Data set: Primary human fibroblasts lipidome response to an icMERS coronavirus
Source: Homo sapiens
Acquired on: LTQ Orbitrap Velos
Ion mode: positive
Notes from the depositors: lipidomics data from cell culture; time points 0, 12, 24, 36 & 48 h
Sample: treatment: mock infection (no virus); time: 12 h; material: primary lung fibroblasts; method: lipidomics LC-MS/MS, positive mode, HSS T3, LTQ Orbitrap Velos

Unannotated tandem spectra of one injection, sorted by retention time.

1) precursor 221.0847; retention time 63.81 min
73.0737 <100>  99.0272 <10>  109.0922 <8>  121.0730 <7>  123.1154 <10>  133.0875 <14>  137.0804 <13>  137.9195 <4>  144.9136 <9>  149.0223 <7>  151.1739 <5>  161.1141 <5>  163.1215 <8>  175.0962 <29>  175.9892 <5>  192.9501 <5>  193.9849 <11>  203.1340 <94>  204.0140 <12>  205.1433 <5>  209.0474 <46>

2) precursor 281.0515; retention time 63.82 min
97.1165 <3>  123.1347 <6>  135.0531 <5>  137.1677 <11>  141.1124 <6>  150.0178 <5>  151.0661 <4>  169.0576 <2>  175.1636 <4>  183.1400 <2>  197.0353 <4>  207.1641 <19>  221.1777 <14>  239.2386 <7>  245.1968 <12>  249.1292 <3>  253.2523 <8>  262.3115 <12>  263.2524 <100>  264.2795 <9>  265.1709 <5>  267.0565 <7>  269.0770 <4>

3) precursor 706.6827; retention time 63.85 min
125.0004 <2>  184.0737 <100>  264.2689 <5>  454.2245 <2>  580.3631 <3>

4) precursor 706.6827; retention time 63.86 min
184.0129 <100>  185.0018 <5>  223.1472 <3>  225.1344 <3>  298.1729 <3>  336.4050 <3>  373.2413 <4>  374.2306 <3>  407.2993 <4>  409.4091 <8>  453.3980 <3>  454.4418 <3>  565.6613 <16>  579.4341 <25>  580.5141 <42>  601.5942 <10>  630.7607 <87>  631.4675 <3>  643.8254 <3>  646.6843 <3>  647.6180 <4>  648.7353 <100>  650.8751 <4>  661.9340 <4>  671.7830 <3>  687.8212 <5>  688.8101 <29>  689.6369 <23>

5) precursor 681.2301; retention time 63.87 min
284.2192 <7>  383.3806 <21>  384.3946 <12>  441.4774 <8>  541.7225 <9>  550.7441 <12>  556.7363 <6>  557.6121 <8>  569.7426 <6>  573.7065 <11>  575.6064 <9>  576.8980 <11>  589.7595 <8>  594.7557 <8>  604.9764 <10>  605.6403 <8>  620.9277 <10>  621.8437 <8>  622.5785 <7>  623.2830 <21>  625.6238 <62>  635.6866 <9>  636.6951 <7>  645.8347 <11>  646.8486 <8>  649.7704 <9>  662.8129 <89>  663.7889 <100>

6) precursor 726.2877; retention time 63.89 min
340.3493 <9>  364.3681 <16>  365.4496 <20>  425.3989 <8>  453.5536 <17>  579.6789 <17>  580.8387 <7>  585.7054 <9>  594.7812 <13>  601.6424 <96>  602.7393 <39>  605.7671 <7>  608.9893 <11>  627.7896 <8>  628.7488 <8>  644.8593 <48>  666.6742 <100>  667.7081 <52>  668.7883 <12>  669.6859 <26>  670.7732 <13>  682.7593 <8>  689.8437 <8>  691.8015 <6>  696.6512 <10>  707.7626 <49>  708.8553 <57>  709.7169 <13>

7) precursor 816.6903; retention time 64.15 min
125.0001 <4>  184.0739 <100>  185.0774 <24>  186.0781 <13>

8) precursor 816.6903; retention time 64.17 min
183.9758 <100>  184.9760 <33>  185.9623 <16>  631.6986 <5>  653.7954 <4>  654.7573 <18>  675.6957 <8>  757.4926 <13>  798.8138 <30>

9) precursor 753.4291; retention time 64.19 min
340.0658 <25>  361.4380 <32>  379.4195 <100>  735.8173 <7>  736.5032 <20>

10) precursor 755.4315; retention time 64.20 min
209.8228 <3>  237.2567 <4>  263.3055 <2>  339.9907 <24>  341.1635 <5>  342.1549 <28>  361.3775 <49>  363.4012 <24>  378.6759 <5>  379.4263 <100>  380.3855 <49>  381.4166 <90>  631.9310 <2>  695.6456 <5>  696.4274 <4>  699.2657 <2>  735.6936 <3>  736.8017 <10>  737.6582 <6>  738.5306 <42>  739.7050 <3>

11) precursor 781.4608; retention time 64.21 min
109.1006 <4>  120.9663 <15>  121.1006 <4>  135.1183 <4>  146.9820 <36>  164.0087 <19>  184.0737 <100>  185.0774 <6>  264.2693 <5>  389.3045 <14>  390.3085 <14>  404.3066 <17>  404.8069 <5>  413.3116 <18>  413.8150 <5>  575.5041 <6>  576.5053 <5>  597.4863 <14>  598.5322 <13>  617.5963 <5>  618.5914 <5>  639.5666 <5>  647.2672 <4>  656.6199 <4>  670.8542 <3>  721.4891 <4>  737.5513 <16>  738.5577 <11>

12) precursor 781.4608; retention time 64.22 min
184.1026 <19>  361.3077 <6>  389.3886 <34>  390.4040 <21>  391.4453 <4>  392.3551 <96>  393.4497 <32>  404.6906 <3>  413.4567 <18>  414.4887 <5>  420.4000 <23>  421.3978 <15>  442.4879 <5>  459.5581 <3>  597.6248 <18>  598.6622 <10>  639.7849 <11>  640.7902 <10>  656.8354 <9>  657.8173 <4>  720.7304 <3>  721.6404 <100>  722.6533 <60>  737.6716 <83>  738.7411 <32>  762.7490 <21>  763.7736 <22>  764.6806 <3>

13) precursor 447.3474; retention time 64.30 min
85.0688 <24>  99.0408 <17>  141.0695 <85>  148.9644 <8>  289.1171 <100>  307.2261 <36>  429.4917 <3>  431.2458 <3>

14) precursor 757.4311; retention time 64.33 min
184.1144 <20>  342.1268 <7>  343.0604 <3>  361.4140 <6>  364.3729 <5>  382.7514 <4>  429.4341 <3>  551.7051 <4>  572.9245 <5>  573.7131 <18>  574.6817 <6>  615.8542 <8>  616.8809 <4>  633.6595 <9>  640.9225 <8>  655.1843 <4>  670.2329 <4>  675.8301 <3>  682.9561 <3>  689.1293 <3>  697.6194 <100>  698.6701 <42>  699.7250 <7>  721.9266 <3>  725.6412 <3>  738.6102 <12>  739.8393 <28>  740.5778 <20>

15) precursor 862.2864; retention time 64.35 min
146.9819 <28>  184.0737 <53>  185.0770 <2>  223.0633 <3>  225.0441 <3>  237.0797 <100>  311.0986 <5>  483.9464 <14>  657.5817 <9>  678.6169 <47>  679.5485 <19>  679.6414 <12>  802.6144 <15>  803.5357 <3>

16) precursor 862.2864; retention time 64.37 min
184.0997 <4>  207.0243 <4>  237.0291 <46>  281.1499 <2>  311.1248 <8>  355.1380 <3>  371.1090 <4>  429.2143 <3>  445.2155 <2>  484.1045 <4>  678.7578 <9>  679.7056 <19>  801.7182 <6>  802.7234 <84>  803.7103 <100>  810.7635 <2>  819.7874 <3>  843.9287 <2>  844.9182 <2>

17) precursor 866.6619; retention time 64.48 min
183.9975 <100>  496.7233 <6>  497.8568 <2>  584.5615 <3>  681.8144 <4>  683.7752 <2>  725.8029 <8>  781.7407 <2>  784.7757 <9>  806.9431 <4>  807.7228 <14>  808.7042 <10>  848.1415 <3>  848.8630 <5>

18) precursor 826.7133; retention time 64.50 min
184.0171 <20>  185.1095 <4>  643.7585 <3>  646.7695 <7>  685.7531 <100>  766.7452 <3>  767.6604 <29>  768.6729 <2>  808.8835 <24>

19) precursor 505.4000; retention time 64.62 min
109.1453 <7>  123.0638 <6>  129.1693 <4>  139.1728 <6>  151.0487 <9>  153.0377 <6>  165.1931 <3>  179.1140 <7>  193.0779 <6>  207.1685 <5>  263.2581 <3>  281.2637 <4>  371.4356 <3>  378.4493 <3>  379.3463 <11>  393.4010 <4>  403.3474 <5>  417.8790 <8>  442.6599 <4>  443.4155 <5>  445.4214 <6>  447.3751 <15>  449.5209 <4>  476.0101 <5>  486.8929 <19>  487.5515 <100>  488.5937 <18>  496.8750 <16>

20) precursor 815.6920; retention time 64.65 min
183.9937 <100>  184.9858 <16>  185.9761 <4>  674.5670 <2>  797.7635 <19>

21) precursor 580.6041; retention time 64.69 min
123.1299 <3>  167.0741 <5>  313.3738 <5>  314.3622 <3>  506.6920 <4>  522.7242 <2>  527.6964 <13>  534.6626 <6>  544.9653 <6>  545.6932 <100>  562.7065 <14>  563.6888 <38>

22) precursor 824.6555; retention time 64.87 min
184.0138 <100>  184.9585 <3>  510.5488 <2>  641.7085 <14>  661.8221 <3>  683.7512 <22>  764.7656 <2>  765.6851 <60>  781.6793 <32>

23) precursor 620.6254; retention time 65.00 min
237.2905 <2>  250.2444 <17>  251.2793 <17>  264.2496 <4>  265.2535 <7>  266.2895 <6>  284.3565 <2>  354.3798 <2>  560.6439 <2>  584.8326 <3>  590.7148 <10>  592.8242 <3>  601.8649 <8>  602.7527 <100>  603.7947 <11>

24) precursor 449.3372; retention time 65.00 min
97.1013 <52>  123.1167 <45>  149.0240 <100>  308.1849 <33>  315.3029 <35>  331.3108 <33>  416.9235 <32>

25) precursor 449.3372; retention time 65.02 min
86.0870 <13>  99.1377 <32>  107.0816 <6>  141.1022 <96>  142.1787 <62>  143.1351 <28>  149.0538 <10>  150.0438 <6>  289.1943 <34>  290.2012 <100>  291.1453 <83>  295.3251 <7>  307.2432 <6>  308.3054 <34>  309.2547 <44>  321.3522 <8>  365.4481 <7>  378.3915 <9>  389.3046 <17>  391.2666 <14>  393.2927 <11>  395.7252 <6>  399.4397 <8>  419.3716 <38>  420.3351 <10>  430.4435 <8>  433.2610 <12>  440.8180 <14>

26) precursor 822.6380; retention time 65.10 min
184.0101 <28>  264.2300 <5>  292.2808 <66>  630.7260 <4>  642.7466 <100>  644.8101 <18>  660.7565 <29>  762.7357 <2>  763.6760 <10>

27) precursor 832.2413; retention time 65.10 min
147.0661 <4>  149.0453 <30>  167.0559 <5>  184.0739 <12>  207.0330 <3>  221.0851 <43>  225.0437 <19>  239.0956 <17>  266.9998 <6>  281.0518 <40>  285.0103 <22>  295.1039 <2>  299.0625 <39>  326.9667 <4>  341.0187 <21>  344.9774 <9>  355.0709 <100>  359.0293 <22>  400.9857 <12>  415.0378 <24>  418.9962 <4>  429.0894 <6>  489.0568 <2>  649.5159 <2>

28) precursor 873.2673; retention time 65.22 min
184.0424 <50>  184.9144 <4>  490.5581 <7>  492.4688 <9>  506.4179 <4>  526.4581 <4>  590.6644 <4>  591.5021 <5>  599.6620 <12>  608.7229 <3>  687.8104 <28>  688.8500 <12>  689.8289 <8>  690.7961 <6>  732.8751 <5>  760.9661 <4>  785.2175 <4>  812.8923 <20>  813.8115 <100>  814.7897 <39>  818.0211 <4>  819.8439 <5>  827.0019 <4>  830.8076 <9>  837.9731 <5>  854.8522 <33>  855.9400 <20>  856.7958 <6>

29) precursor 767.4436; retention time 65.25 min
184.0444 <6>  339.9936 <21>  375.3795 <37>  393.3948 <100>  394.1837 <2>  625.7643 <4>  626.6398 <14>  642.7892 <2>  669.7026 <3>  707.5598 <15>  708.5880 <7>  710.6585 <3>  711.6931 <6>  748.4261 <5>  749.8396 <25>  750.5449 <13>

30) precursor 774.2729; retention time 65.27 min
147.0661 <11>  149.0453 <63>  150.0440 <7>  151.0418 <10>  167.0559 <11>  184.0739 <52>  207.0329 <13>  221.0850 <100>  222.0854 <28>  223.0816 <30>  225.0436 <70>  226.0438 <18>  227.0398 <18>  239.0956 <39>  240.0964 <11>  241.0922 <12>  281.0518 <32>  282.0527 <13>  283.0491 <13>  295.1036 <23>  296.1049 <9>  297.1013 <12>  299.0626 <28>  300.0624 <11>  301.0595 <15>  355.0712 <7>  357.0684 <8>  369.1226 <7>

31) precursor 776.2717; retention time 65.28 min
147.0658 <8>  149.0450 <48>  150.0439 <9>  151.0416 <19>  167.0557 <9>  184.0736 <100>  185.0776 <10>  207.0328 <9>  221.0846 <70>  222.0852 <34>  223.0813 <45>  224.0828 <9>  225.0433 <46>  226.0435 <20>  227.0398 <31>  239.0953 <30>  240.0957 <13>  241.0918 <18>  281.0517 <16>  282.0518 <9>  283.0488 <19>  295.1033 <10>  296.1042 <7>  297.1012 <14>  299.0616 <16>  300.0621 <11>  301.0594 <19>  652.6014 <33>

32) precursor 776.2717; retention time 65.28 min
184.0023 <30>  206.9782 <13>  209.0402 <17>  221.0383 <61>  222.0475 <35>  223.0305 <60>  224.0579 <15>  224.9995 <21>  227.0155 <14>  238.9752 <12>  241.0283 <10>  281.1210 <13>  282.1693 <9>  283.0660 <17>  295.0788 <42>  296.0969 <34>  297.0651 <63>  298.0868 <22>  299.0668 <21>  369.1343 <32>  370.1351 <36>  371.1475 <85>  372.1324 <39>  373.1269 <32>  445.2072 <12>  446.1682 <9>  652.7142 <100>  759.1913 <60>

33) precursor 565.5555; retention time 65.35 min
113.0155 <12>  127.0815 <15>  141.0209 <20>  155.0514 <21>  169.0280 <33>  179.1814 <6>  183.1414 <27>  197.1360 <19>  211.1155 <8>  239.2266 <20>  253.1830 <44>  257.3186 <9>  281.3303 <16>  291.2821 <54>  297.2757 <43>  299.3027 <6>  309.2804 <100>  371.4458 <13>  505.6054 <6>  506.6119 <5>  507.7603 <6>  523.5952 <7>  529.6464 <6>  536.6654 <35>  537.6700 <25>  546.6859 <19>  547.6393 <49>  548.6337 <15>

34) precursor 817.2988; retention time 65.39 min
183.9865 <100>  185.0068 <21>  186.0229 <10>  756.9015 <3>  757.7075 <10>  758.6423 <8>  798.8671 <16>  799.8545 <6>

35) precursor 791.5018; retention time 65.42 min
124.9995 <3>  184.0736 <100>  185.0772 <24>  186.0782 <11>  666.6214 <3>  667.6161 <3>

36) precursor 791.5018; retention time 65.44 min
183.9474 <100>  184.9772 <23>  185.9904 <9>  417.4471 <5>  435.4509 <9>  605.5586 <2>  606.6303 <27>  650.7148 <4>  666.7418 <5>  667.6718 <5>  731.7114 <3>  748.6315 <2>  772.8002 <7>  773.7693 <5>  774.7006 <3>

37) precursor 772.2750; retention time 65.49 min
125.0002 <2>  147.0659 <3>  149.0452 <22>  167.0556 <4>  184.0738 <100>  207.0328 <5>  209.0124 <2>  221.0849 <44>  225.0435 <30>  239.0955 <20>  281.0517 <16>  295.1036 <12>  299.0624 <15>  355.0710 <5>  369.1230 <5>

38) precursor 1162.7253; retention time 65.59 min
325.3452 <24>  381.3718 <17>  429.3469 <23>  490.5649 <15>  525.1412 <25>  526.4544 <29>  527.3531 <37>  532.5215 <14>  554.4424 <19>  563.7033 <19>  564.4418 <27>  583.6134 <22>  625.5352 <21>  645.4386 <33>  762.2225 <21>  779.0002 <17>  833.7281 <19>  878.7214 <19>  895.8835 <30>  909.6545 <23>  921.7594 <34>  925.8010 <14>  1046.9276 <31>  1064.2556 <49>  1078.9764 <23>  1103.9760 <17>  1125.5342 <17>  1145.0105 <100>

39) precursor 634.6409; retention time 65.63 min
252.2694 <10>  253.2728 <12>  254.2762 <4>  264.2692 <74>  265.2723 <100>  266.2758 <33>  282.2799 <19>  283.2831 <24>  284.2862 <8>  369.3930 <4>  370.3961 <2>  615.6284 <2>  616.6330 <7>  634.6432 <6>

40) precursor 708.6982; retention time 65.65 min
184.0779 <5>  185.1240 <2>  407.4107 <8>  409.4318 <25>  411.4081 <11>  435.4250 <3>  575.6240 <5>  581.5515 <4>  591.9906 <2>  603.5945 <22>  607.5237 <3>  621.6812 <6>  632.6882 <90>  645.8072 <3>  650.6678 <100>  651.6306 <3>  652.5803 <14>  653.6354 <3>  663.5222 <65>  664.5312 <3>  673.7920 <5>  690.7509 <23>  691.6757 <19>  699.6371 <4>

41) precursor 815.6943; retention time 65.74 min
184.0167 <100>  184.9908 <14>  186.0009 <4>  797.8422 <20>

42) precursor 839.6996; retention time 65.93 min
183.9725 <100>  654.7073 <3>  656.8074 <3>  754.7577 <2>  761.8441 <2>  762.6742 <9>  779.7594 <8>  780.8284 <41>  792.6066 <24>  821.8172 <33>

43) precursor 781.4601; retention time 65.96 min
340.0140 <17>  389.4374 <42>  407.4713 <100>  763.8884 <7>  764.5330 <16>

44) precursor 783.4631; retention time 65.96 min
184.0304 <6>  293.3094 <2>  305.1704 <2>  340.0372 <20>  341.1222 <10>  342.1252 <13>  389.4615 <38>  390.4653 <27>  407.4429 <100>  408.4692 <75>  409.4966 <65>  599.6901 <9>  600.6010 <8>  723.6199 <62>  724.6210 <27>  763.8475 <3>  764.9118 <7>  765.5828 <19>  766.5515 <32>

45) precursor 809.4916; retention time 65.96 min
124.9998 <3>  146.9820 <23>  184.0737 <92>  185.0773 <5>  586.5946 <2>  603.5343 <4>  604.5978 <3>  625.5157 <8>  626.5849 <100>  749.5029 <2>  750.5793 <43>

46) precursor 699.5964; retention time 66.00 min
269.2259 <4>  357.3051 <45>  375.3077 <15>  385.3229 <2>  429.3559 <100>  447.3825 <2>  681.6235 <42>

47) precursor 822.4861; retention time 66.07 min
183.9776 <100>  264.2294 <5>  462.5085 <3>  526.4336 <4>  536.2018 <2>  554.4951 <5>  639.6619 <4>  642.7451 <6>  644.9282 <3>  660.7386 <3>  681.7065 <5>  762.6960 <9>  763.6399 <28>  804.7372 <6>

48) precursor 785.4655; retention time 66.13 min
184.0051 <76>  184.9996 <5>  314.3378 <2>  393.4323 <2>  394.3331 <2>  408.5001 <6>  409.4791 <4>  451.5334 <2>  549.6362 <2>  601.7126 <11>  602.6735 <6>  640.8038 <3>  644.7902 <6>  661.8038 <4>  668.9273 <2>  700.8894 <2>  725.5881 <100>  726.6381 <42>  727.7318 <7>  729.8607 <3>  742.6779 <3>  743.8766 <2>  766.9911 <11>  767.9027 <25>

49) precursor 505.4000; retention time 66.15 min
111.1087 <6>  123.1030 <11>  137.1345 <6>  151.1467 <12>  165.1551 <7>  179.1429 <9>  193.1726 <9>  208.2609 <5>  222.1893 <13>  235.2700 <5>  253.2552 <8>  267.1092 <7>  323.3190 <12>  365.4239 <8>  379.4080 <8>  393.4220 <16>  403.4423 <9>  421.4091 <9>  445.4036 <9>  447.3245 <5>  449.3437 <9>  463.2229 <5>  469.5129 <10>  486.9134 <11>  487.5722 <100>  488.4260 <12>  496.1717 <5>  497.1360 <8>

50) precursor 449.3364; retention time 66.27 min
85.0419 <14>  86.0814 <5>  99.1189 <3>  100.0407 <7>  111.0784 <3>  125.0963 <3>  137.0711 <3>  141.1038 <24>  142.1369 <14>  151.0935 <2>  183.1313 <3>  207.2661 <3>  289.2241 <11>  290.2177 <22>  291.1423 <31>  295.3216 <3>  308.3275 <9>  309.2471 <12>  319.2743 <4>  347.3883 <2>  389.4396 <3>  391.3796 <4>  393.4740 <3>  413.4970 <5>  418.9581 <3>  431.4724 <100>  432.5190 <6>  433.1768 <3>

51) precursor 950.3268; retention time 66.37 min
146.9822 <4>  149.0450 <19>  177.0762 <4>  184.0736 <54>  207.0323 <14>  209.0118 <8>  221.0845 <36>  223.0639 <72>  225.0433 <77>  235.0705 <2>  239.0959 <14>  251.0953 <100>  281.0515 <22>  281.8462 <2>  285.0089 <3>  299.0623 <19>  325.1170 <3>  342.2494 <2>  355.0706 <8>  359.0279 <4>  494.8603 <2>  533.9177 <2>  554.4874 <2>  644.6695 <2>  818.7766 <2>  824.3917 <2>  872.0942 <2>  946.9155 <3>
